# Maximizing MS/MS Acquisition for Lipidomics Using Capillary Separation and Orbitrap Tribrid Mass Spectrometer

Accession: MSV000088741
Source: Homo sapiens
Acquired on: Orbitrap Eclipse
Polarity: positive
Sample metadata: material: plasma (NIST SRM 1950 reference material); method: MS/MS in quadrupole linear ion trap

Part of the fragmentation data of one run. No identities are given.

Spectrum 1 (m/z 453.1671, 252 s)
strong (>30%): 57.0060 58.9390 98.9240 141.9401 143.1021 155.9681 164.0140 241.2320 250.1711 254.9551 269.0401 277.3490 295.0370 332.2750 336.3811 370.8610 408.2861
medium (5-30%): 263.0890

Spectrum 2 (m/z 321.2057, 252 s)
strong (>30%): 99.0710 121.1450
medium (5-30%): 56.9681 83.0991 95.0610 123.1510 137.1331 171.1500 179.1280 185.0181 187.1040 208.9861 226.9830 249.2100 263.2790 275.1611 285.2451 303.2581

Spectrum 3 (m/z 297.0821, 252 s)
strong (>30%): 54.9220 98.9200 225.9671 227.0740 227.8980 228.2600
medium (5-30%): 59.0470 81.0030 90.9941 119.0511 133.0340 137.1570 140.1510 147.9340 228.9390 230.1770 281.9470 284.0980

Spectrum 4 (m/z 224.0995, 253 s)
strong (>30%): 149.0220 149.9950
medium (5-30%): 59.0200 73.0550 74.0950 91.0850 93.1181 95.0100 100.0930 105.1070 130.0740 156.1031 164.1641 167.9391 178.1410 192.0250 196.0270 206.0950

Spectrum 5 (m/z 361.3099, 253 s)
strong (>30%): 56.9701 129.0520 185.1680 343.0230
medium (5-30%): 71.0590 73.0300 90.9410 96.9590 99.0400 146.9351 163.1991 163.8921 191.1231 201.2241 213.0821 245.1520 254.9120 261.1880

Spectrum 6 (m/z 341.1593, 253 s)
strong (>30%): 73.0190 91.0410 98.9860 324.9160
medium (5-30%): 81.0000
weak (<5%): 56.8990 269.1891

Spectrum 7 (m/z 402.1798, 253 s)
strong (>30%): 99.0741 100.0460 171.1140 221.0810 222.1340 225.0771 225.8880 226.2161 238.9971 240.0520 296.1471 300.1160
medium (5-30%): 72.9440 148.9530 167.0540 227.9640 295.1241 314.0900

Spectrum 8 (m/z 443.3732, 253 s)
strong (>30%): 149.0020 203.0480 221.0260 239.0710
medium (5-30%): 69.0031 73.0670 91.0650 99.1100 139.1011 165.0381 167.0340 185.1331 201.0780 285.1090 295.2360 298.6741 299.0800 355.0040

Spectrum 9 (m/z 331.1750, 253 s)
strong (>30%): 98.9501 108.0270 331.1790
medium (5-30%): 73.0541 91.0960 92.0110 95.1340 176.9491 202.9940 229.0520
weak (<5%): 71.0960 109.0730 148.9350 174.7931 187.0091 270.8990 313.2641

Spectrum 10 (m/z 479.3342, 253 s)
strong (>30%): 222.0251 225.0031 227.0280 241.1220 297.0800 298.2660 300.0040 372.1440
medium (5-30%): 90.9571 150.0580 150.9190 169.0351 221.2241 225.9760 240.1010 242.0890 355.8451 370.2850

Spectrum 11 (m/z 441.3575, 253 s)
strong (>30%): 99.1200 181.0930
medium (5-30%): 102.1280 109.0930 123.0990 139.0940 139.9790 153.1180 202.1941 203.1561 216.0540 284.8880 315.1721 334.8070 352.0540
weak (<5%): 126.9510 184.0251 199.0410

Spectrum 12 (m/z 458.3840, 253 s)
strong (>30%): 149.0360 166.9980 221.1270 225.0030 239.0250 299.0410
medium (5-30%): 73.1050 91.0471 109.0520 127.0990 128.1071 181.1410 182.0600 203.0981 226.8750 281.0090 294.9520 369.1560
